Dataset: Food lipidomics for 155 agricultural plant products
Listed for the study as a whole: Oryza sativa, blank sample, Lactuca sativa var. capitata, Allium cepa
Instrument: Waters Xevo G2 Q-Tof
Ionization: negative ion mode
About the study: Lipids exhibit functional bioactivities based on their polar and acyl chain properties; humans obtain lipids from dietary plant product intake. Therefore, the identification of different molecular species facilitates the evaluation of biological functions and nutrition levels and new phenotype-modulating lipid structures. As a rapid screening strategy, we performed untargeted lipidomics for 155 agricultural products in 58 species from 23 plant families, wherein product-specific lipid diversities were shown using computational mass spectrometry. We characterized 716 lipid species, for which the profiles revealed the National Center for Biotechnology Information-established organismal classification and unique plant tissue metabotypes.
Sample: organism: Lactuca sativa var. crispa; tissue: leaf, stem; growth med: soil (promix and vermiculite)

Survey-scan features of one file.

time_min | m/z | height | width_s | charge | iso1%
9.45 | 199.804 | 1.8e2 | 3 | - | -
9.45 | 697.481 | 6.9e2 | 2 | - | -
9.45 | 150.071 | 2.1e2 | 2 | - | -
9.45 | 159.979 | 1.7e2 | 3 | - | -
9.45 | 134.038 | 1.6e2 | 1 | - | -
9.47 | 767.426 | 1.8e2 | 2 | - | -
9.47 | 144.881 | 2.7e2 | 3 | - | -
9.47 | 182.839 | 2.1e2 | 3 | - | -
9.48 | 669.452 | 6.6e2 | 5 | - | -
9.48 | 123.062 | 1.6e2 | 2 | - | -
9.49 | 694.451 | 5.5e2 | 3 | - | -
9.49 | 106.043 | 2.4e2 | 1 | - | -
9.49 | 124.053 | 2.1e2 | 2 | - | -
9.49 | 139.007 | 1.7e2 | 2 | - | -
9.49 | 127.052 | 2.1e2 | 4 | - | -
9.50 | 734.460 | 2.1e2 | 2 | - | -
9.50 | 146.967 | 1.6e2 | 3 | - | -
9.51 | 123.055 | 2.8e2 | 1 | - | -
9.51 | 148.054 | 1.9e2 | 2 | - | -
9.51 | 756.445 | 3.5e2 | 3 | - | -
9.51 | 769.433 | 2.2e2 | 1 | - | -
9.52 | 758.469 | 2.4e2 | 3 | - | -
9.52 | 136.052 | 2.6e2 | 2 | - | -
9.53 | 127.047 | 1.9e2 | 1 | - | -
9.54 | 756.428 | 5.2e2 | 1 | - | -
9.54 | 673.481 | 4.1e2 | 2 | - | -
9.54 | 698.474 | 2.8e2 | 3 | - | -
9.54 | 938.513 | 1.9e2 | 2 | - | -
9.54 | 197.806 | 2.1e2 | 3 | - | -
9.55 | 187.941 | 1.8e2 | 1 | - | -
9.56 | 670.462 | 2.4e2 | 4 | - | -
9.57 | 795.441 | 2.1e2 | 1 | - | -
9.57 | 691.429 | 3.3e2 | 4 | - | -
9.57 | 318.724 | 1.7e2 | 2 | - | -
9.58 | 106.042 | 2.2e2 | 1 | - | -
9.58 | 670.453 | 2.7e2 | 2 | - | -
9.58 | 101.931 | 2.3e2 | 2 | - | -
9.59 | 158.976 | 6.8e2 | 3 | - | -
9.59 | 697.484 | 5.2e2 | 8 | - | -
9.60 | 692.433 | 2.0e2 | 2 | - | -
9.60 | 122.036 | 4.1e2 | 2 | - | -
9.60 | 759.460 | 2.3e2 | 1 | - | -
9.61 | 698.484 | 3.6e2 | 4 | - | -
9.61 | 672.474 | 6.3e2 | 2 | - | -
9.61 | 127.047 | 2.2e2 | 3 | - | -
9.62 | 187.944 | 2.8e2 | 1 | - | -
9.62 | 124.049 | 2.3e2 | 1 | - | -
9.62 | 791.426 | 2.0e2 | 4 | - | -
9.62 | 100.934 | 7.2e2 | 8 | - | -
9.62 | 691.432 | 3.1e2 | 2 | - | -
9.62 | 142.885 | 2.7e2 | 2 | - | -
9.63 | 320.717 | 3.5e2 | 3 | - | -
9.63 | 182.837 | 1.9e2 | 2 | - | -
9.64 | 670.446 | 2.5e2 | 2 | - | -
9.64 | 692.440 | 2.3e2 | 3 | - | -
9.64 | 159.982 | 1.9e2 | 1 | - | -
9.64 | 106.044 | 1.7e2 | 4 | - | -
9.64 | 937.537 | 3.0e2 | 2 | - | -
9.64 | 139.009 | 1.6e2 | 3 | - | -
9.65 | 734.469 | 2.9e2 | 3 | - | -
9.65 | 755.429 | 1.6e2 | 1 | - | -
9.66 | 106.037 | 1.6e2 | 3 | - | -
9.66 | 756.442 | 2.8e2 | 1 | - | -
9.66 | 758.460 | 2.2e2 | 1 | 1 | 53
9.66 | 122.035 | 2.0e2 | 1 | - | -
9.67 | 159.977 | 1.8e2 | 1 | - | -
9.68 | 197.807 | 2.1e2 | 1 | - | -
9.68 | 815.410 | 2.6e2 | 1 | - | -
9.68 | 127.052 | 2.5e2 | 2 | - | -
9.68 | 142.883 | 2.0e2 | 2 | - | -
9.69 | 669.455 | 6.7e2 | 4 | - | -
9.69 | 937.536 | 3.5e2 | 2 | - | -
9.69 | 134.040 | 1.6e2 | 2 | - | -
9.69 | 694.453 | 4.5e2 | 8 | - | -
9.69 | 123.059 | 3.6e2 | 1 | - | -
9.69 | 320.715 | 2.4e2 | 2 | - | -
9.70 | 139.005 | 2.6e2 | 3 | - | -
9.70 | 696.472 | 7.0e2 | 4 | - | -
9.70 | 180.844 | 5.4e2 | 2 | - | -
9.71 | 1003.835 | 6.0e2 | 4 | - | -
9.71 | 123.055 | 2.1e2 | 2 | - | -
9.71 | 734.463 | 1.7e2 | 2 | - | -
9.71 | 106.042 | 2.0e2 | 1 | - | -
9.71 | 870.645 | 1.9e2 | 1 | - | -
9.72 | 756.429 | 2.8e2 | 1 | - | -
9.73 | 758.466 | 1.8e2 | 2 | - | -
9.73 | 699.497 | 1.7e2 | 1 | - | -
9.73 | 182.838 | 1.7e2 | 2 | - | -
9.73 | 669.443 | 5.6e2 | 1 | - | -
9.73 | 793.433 | 2.0e2 | 2 | - | -
9.73 | 1003.851 | 6.1e2 | 5 | - | -
9.73 | 101.932 | 2.0e2 | 2 | - | -
9.73 | 320.719 | 1.8e2 | 2 | - | -
9.73 | 485.285 | 1.6e2 | 1 | - | -
9.74 | 698.487 | 3.6e2 | 2 | - | -
9.74 | 739.456 | 2.0e2 | 2 | - | -
9.75 | 669.456 | 6.3e2 | 2 | 1 | 38
9.75 | 1004.848 | 2.2e2 | 4 | - | -
9.76 | 691.437 | 2.9e2 | 3 | - | -
9.76 | 937.537 | 2.9e2 | 2 | - | -
